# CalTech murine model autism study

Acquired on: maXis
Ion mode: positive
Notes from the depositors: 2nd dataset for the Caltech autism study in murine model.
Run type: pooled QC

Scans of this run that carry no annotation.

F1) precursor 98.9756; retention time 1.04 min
abundant: 98.975. low abundance: 98.065,99.112.

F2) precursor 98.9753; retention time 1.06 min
abundant: 98.975.

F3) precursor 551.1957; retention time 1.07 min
abundant: 136.063,152.057,284.098. less abundant: 268.100. low abundance: 107.036,119.035,135.030,137.047,153.058,196.005,231.985,269.103,399.861,423.080,468.034,475.333,522.903.

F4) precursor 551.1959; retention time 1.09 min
abundant: 152.057,268.103,284.099. less abundant: 136.061,269.102. low abundance: 135.029,137.045,138.056,153.058,268.060,285.105.

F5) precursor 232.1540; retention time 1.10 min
abundant: 85.028,232.156. less abundant: 130.972,142.953,143.001,145.005,146.981,162.974,173.030,174.082,187.008,191.033,191.969,192.952,192.979,208.022,214.153,225.046.

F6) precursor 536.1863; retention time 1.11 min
abundant: 136.062,268.104. less abundant: 137.045,269.106. low abundance: 119.034,270.113.

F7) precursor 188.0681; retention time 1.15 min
abundant: 188.066. less abundant: 84.961,86.094,98.976,100.996,116.990,118.082,129.981,141.005,141.960,142.007,157.990,161.004,161.024,162.008,164.023,178.928,183.015.

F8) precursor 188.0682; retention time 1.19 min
abundant: 98.974,188.066. less abundant: 102.968,158.978,164.024,165.007,181.031,182.007.

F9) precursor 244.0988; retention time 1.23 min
abundant: 112.049,120.082,155.973,166.084,204.976. less abundant: 109.102,116.992,132.062,159.023,162.987,164.981,173.983,177.011,182.973,184.036,188.031,202.974,219.020.

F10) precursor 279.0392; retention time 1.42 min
abundant: 98.975,158.998,177.009. less abundant: 95.086,116.989,120.083,128.988,140.997,156.034,157.977,158.016,194.970,195.017,219.017,234.065,237.029,249.040,277.012.

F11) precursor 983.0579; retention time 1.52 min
abundant: 922.008,923.007. less abundant: 228.897,322.080,369.916,388.988,454.924,522.854,563.933,565.847,661.143,669.890,702.716,840.496,893.811,923.994,931.742,944.003.

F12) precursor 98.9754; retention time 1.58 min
abundant: 98.976. low abundance: 80.993.

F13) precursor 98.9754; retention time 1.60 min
abundant: 98.975. low abundance: 98.428.

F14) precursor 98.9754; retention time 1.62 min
abundant: 98.976.

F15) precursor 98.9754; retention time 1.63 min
abundant: 98.975. low abundance: 98.002,98.513,99.046.

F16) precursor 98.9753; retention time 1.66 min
abundant: 98.975. less abundant: 80.047.

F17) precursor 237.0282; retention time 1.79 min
abundant: 98.975,158.994,177.008,193.983,195.017. less abundant: 116.985,134.958,138.012,155.981,165.015,177.085,179.970,190.984,207.023,211.974,213.020,213.965,219.011.

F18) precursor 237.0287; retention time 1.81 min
abundant: 98.974,158.997,177.005,195.020. less abundant: 99.981,112.052,116.983,129.104,137.994,143.959,154.049,174.962,175.975,182.093,192.975,193.984,213.997,219.022.

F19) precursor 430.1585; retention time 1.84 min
abundant: 136.061,430.159. less abundant: 112.051,120.064,131.987,157.097,183.010,189.963,217.056,249.011,268.105,325.151,335.927,349.048,359.081,376.872,387.906,390.958.

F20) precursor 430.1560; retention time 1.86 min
abundant: 136.063,414.850,430.157. less abundant: 112.051,141.969,178.053,265.956,293.178,295.971,298.086,329.795,333.021,335.116,343.218,349.980,376.452,380.922,407.927.

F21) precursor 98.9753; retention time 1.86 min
abundant: 98.976. less abundant: 90.385. low abundance: 82.012.

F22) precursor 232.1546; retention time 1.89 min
abundant: 232.153. less abundant: 85.027,173.080,185.014,192.981. low abundance: 130.963,135.084,142.957,144.976,150.958,174.084,180.057,190.959,191.045,191.960,207.019,209.017,212.916.

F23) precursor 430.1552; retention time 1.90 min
abundant: 136.062,430.155. less abundant: 112.053,122.047,145.050,170.915,188.787,209.060,217.088,270.076,294.839,326.201,357.841,362.448,366.860,391.906,414.785,420.671.

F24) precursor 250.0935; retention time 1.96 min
abundant: 136.061,189.010,207.018,250.096. less abundant: 93.047,119.035,128.985,132.105,132.958,166.943,173.962,173.986,200.981,213.080,217.094,227.936,228.022,234.948.

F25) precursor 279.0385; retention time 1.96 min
abundant: 98.975,116.988,158.999,177.009,195.016,205.088. less abundant: 128.983,134.972,139.117,176.026,177.107,200.924,207.019,216.084,219.013,221.115,237.037,277.088.

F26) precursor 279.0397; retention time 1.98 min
abundant: 98.975,116.986,177.006,195.019,207.018,237.030. less abundant: 97.099,120.079,142.952,146.991,149.014,158.999,201.033,219.017,227.144,232.977,236.937,277.214.

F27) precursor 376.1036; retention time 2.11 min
abundant: 136.063,376.099. less abundant: 118.998,192.985,225.988,234.986,242.026,244.045,258.064,290.034,310.834,313.011,315.027,315.071,331.915,335.008,340.840,343.097.

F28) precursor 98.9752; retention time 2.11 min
abundant: 98.976. low abundance: 99.044.

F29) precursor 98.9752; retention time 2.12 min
abundant: 98.975. less abundant: 98.953. low abundance: 99.081.

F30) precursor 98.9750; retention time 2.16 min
abundant: 98.975. low abundance: 97.994.

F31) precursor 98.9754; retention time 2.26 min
abundant: 98.975.

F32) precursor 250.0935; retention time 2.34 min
abundant: 136.061,189.006,207.022,250.091. less abundant: 98.974,137.057,161.013,178.086,179.026,182.995,208.010,225.027,234.953. low abundance: 162.079,166.986,177.028,214.940,229.014.

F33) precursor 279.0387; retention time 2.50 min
abundant: 98.978,158.998,177.006,195.020,237.029. less abundant: 99.977,116.895,116.936,158.970,166.968,176.182,177.986,180.947,189.015,207.010,232.956,243.990,259.016.

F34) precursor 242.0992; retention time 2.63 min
abundant: 135.000,140.002,155.975,195.019,242.097. less abundant: 86.097,98.971,119.017,142.953,150.973,158.012,158.995,159.996,180.998,185.005,222.978,227.926,238.949.

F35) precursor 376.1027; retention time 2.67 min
abundant: 136.061. less abundant: 119.035,168.977,195.114,198.963,238.986,241.977,256.969,257.036,264.078,274.950,297.222,303.093,335.003,337.214.

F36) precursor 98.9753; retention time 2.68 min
abundant: 98.976. less abundant: 97.966. low abundance: 99.408.

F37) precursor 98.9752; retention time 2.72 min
abundant: 98.975. less abundant: 94.124.

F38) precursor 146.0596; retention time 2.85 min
abundant: 98.975,116.984,118.067,146.058. less abundant: 100.020,122.999,127.040,135.000. low abundance: 101.014.

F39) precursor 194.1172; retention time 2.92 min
abundant: 134.941,135.002,135.048,140.958,142.955,150.053,152.950,153.021,153.974,167.032,171.993,174.968,176.166. less abundant: 166.984,173.983,174.992.

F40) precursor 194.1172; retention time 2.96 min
abundant: 135.044,194.116. less abundant: 98.978,116.986,130.963,132.958,133.975,135.005,147.057,148.980,150.054,153.009,155.975,171.981. low abundance: 131.000,167.033,176.951,192.133.

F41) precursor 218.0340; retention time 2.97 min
abundant: 98.976,116.985,158.997,177.004,195.018. less abundant: 128.984,132.104,133.961,134.995,151.973,158.011,164.963,171.034,173.972,175.969,176.032,199.951,209.042.

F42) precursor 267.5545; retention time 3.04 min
abundant: 136.063. less abundant: 84.956,116.983,127.048,153.070,154.944,172.947,176.072,182.974,206.032,214.140,220.997,224.962,225.038,226.041,235.045,241.026,247.043.

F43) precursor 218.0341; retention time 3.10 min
abundant: 98.976,134.995,158.996,177.008,195.016. less abundant: 97.996,116.984,121.101,156.977,159.065,170.978,173.987,185.030,189.050,192.977,194.969,198.990,200.986.

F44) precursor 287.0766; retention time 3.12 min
abundant: 112.052,136.063. less abundant: 113.052,119.030,121.029,129.100,134.069,152.058,188.924,191.120,212.177,215.138,226.042,234.920,244.160,244.962,265.144,287.080.

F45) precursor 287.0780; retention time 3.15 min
abundant: 112.050,136.063. less abundant: 97.028,98.032,113.051,137.063. low abundance: 84.081,95.026,137.044,168.115,169.139,184.003,213.012,223.002,230.808,233.101,247.257,271.049.

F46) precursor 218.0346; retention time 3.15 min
abundant: 98.976,177.005,195.018. less abundant: 109.071,112.052,131.974,132.955,133.963,136.062,139.070,155.972,156.977,158.999,159.997,177.925,178.011,180.965,194.078.

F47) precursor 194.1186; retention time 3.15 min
abundant: 135.043,194.116. less abundant: 79.094,93.073,98.971,108.915,114.051,122.060,133.127,146.996,148.984,152.935,153.980,168.000,172.987,176.052,182.016,192.009.

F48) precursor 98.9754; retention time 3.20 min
abundant: 87.005,98.975. less abundant: 77.998,88.948,90.950.

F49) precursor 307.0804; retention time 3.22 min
abundant: 136.061,152.057. less abundant: 97.028,137.066,153.060. low abundance: 110.066,135.028,307.082.

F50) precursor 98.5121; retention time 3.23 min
abundant: 81.962,87.102,87.130.

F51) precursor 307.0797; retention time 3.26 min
abundant: 112.052,136.061,152.055. less abundant: 88.041,97.027,110.031,116.925,128.045,129.103,137.066,150.058,170.977,175.120,189.049,197.957,201.087,303.199,305.196.

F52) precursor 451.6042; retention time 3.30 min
abundant: 112.052,136.063. less abundant: 97.027,137.064,153.054,232.082,261.150,285.824,330.064,348.071,392.700,404.043,410.027,438.209,440.710,444.093,446.955,448.684.

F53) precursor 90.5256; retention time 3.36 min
abundant: 87.005. less abundant: 77.998,79.001,79.018. low abundance: 88.024.

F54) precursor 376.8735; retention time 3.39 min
abundant: 84.042,84.078,106.052,115.046,173.089,199.105,201.087,215.047,236.983,245.081,259.142,260.137,273.061,296.178,375.241,376.869. less abundant: 352.981,353.145.

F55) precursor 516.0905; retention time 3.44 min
abundant: 136.062,516.086. less abundant: 120.080,137.065,152.058,300.026,335.099,354.019,397.050,422.660,423.002,429.017,447.003,451.215,465.177,497.941,513.237,514.268.

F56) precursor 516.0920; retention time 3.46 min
abundant: 136.062,152.056,516.089. less abundant: 97.027,142.059,218.993,227.108,337.110,348.088,397.062,411.013,418.459,429.034,471.847,497.194,502.076,504.225,513.270.

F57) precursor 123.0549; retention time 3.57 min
abundant: 123.055. less abundant: 113.966.

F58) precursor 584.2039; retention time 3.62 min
abundant: 325.100,454.145,584.208. less abundant: 131.061,147.058,177.029,184.097,231.043,296.069,306.078,326.100,379.109,437.152,455.140,456.154,566.190,582.228,582.623.

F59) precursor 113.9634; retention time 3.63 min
abundant: 113.963. less abundant: 90.945,95.085,100.944.

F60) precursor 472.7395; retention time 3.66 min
abundant: 472.737. less abundant: 86.096,157.098,255.148,470.747. low abundance: 86.060,129.102,186.085,220.027,292.083,327.154,345.149,358.166,398.249,405.717,429.225,429.721,441.231.

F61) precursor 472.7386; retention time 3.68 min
abundant: 472.739. less abundant: 129.099,181.102,217.128,279.148,408.218,429.220,455.251,463.216,470.271,470.742. low abundance: 85.065,86.097,155.079,224.103,375.099,471.133,471.190.

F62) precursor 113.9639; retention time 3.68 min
abundant: 113.963. less abundant: 100.944,111.015.

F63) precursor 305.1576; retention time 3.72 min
abundant: 305.158. less abundant: 86.095,88.038,113.061,118.028,120.040,129.101,134.954,136.077,142.048,144.018,145.079,156.065,192.070,224.979,226.151,240.735,254.165.

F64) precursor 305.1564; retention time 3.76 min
abundant: 305.158. less abundant: 113.060,128.109,143.950,159.112,166.097,184.950,186.087,200.033,220.038,228.997,239.080,258.197,268.054,274.178,285.172,298.196,303.167.

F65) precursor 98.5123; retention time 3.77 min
abundant: 78.000,82.994,86.986,87.003,96.012.

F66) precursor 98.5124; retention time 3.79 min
abundant: 78.000,87.003. less abundant: 96.011.

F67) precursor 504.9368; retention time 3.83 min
abundant: 84.044,86.097,101.070,129.101,148.062,504.936. less abundant: 155.081,157.095,167.086,183.143,187.145,216.136,259.095,325.194,368.196,466.914,499.259,499.590.

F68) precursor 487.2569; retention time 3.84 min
abundant: 487.258. less abundant: 129.105,171.111,174.058,229.919,238.143,257.129,258.193,274.099,294.687,381.107,444.244,475.246,481.279,481.717,484.277,484.739,485.254.

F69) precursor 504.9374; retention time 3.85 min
abundant: 101.072,467.255,493.596,503.003,504.941. less abundant: 84.049,86.096,87.103,102.059,110.070,148.051,171.114,187.145,370.126,441.911,442.740,499.268,502.908.

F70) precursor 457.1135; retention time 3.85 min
abundant: 316.141,457.112. less abundant: 129.102,155.086,183.122,198.090,199.113,215.103,216.078,230.152,232.157,243.085,359.135,403.090,437.474,451.223,454.925,455.533.

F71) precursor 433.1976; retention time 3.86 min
abundant: 143.081,191.083,219.080,324.169. less abundant: 84.079,112.086,185.100,220.080,254.165,299.090,324.666,394.164,408.833,411.247,414.119,429.222,431.273,433.203.

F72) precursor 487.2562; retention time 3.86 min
abundant: 487.256. less abundant: 116.071,127.087,133.065,139.092,269.119,275.212,280.212,287.180,324.653,349.096,382.204,400.740,442.951,462.715,484.195,484.673,484.902.

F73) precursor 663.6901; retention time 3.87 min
abundant: 187.145,663.696. less abundant: 84.081,129.104,171.115,183.163,186.124,209.120,213.087,217.082,440.213,542.908,576.796,604.930,656.665,660.331,661.308,661.810.

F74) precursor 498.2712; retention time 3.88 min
abundant: 129.100,187.142,215.139,496.585. less abundant: 84.080,133.061,147.076,188.147,230.151,231.089,231.151,297.158,360.132,486.755,493.762,495.287,496.248,496.461.
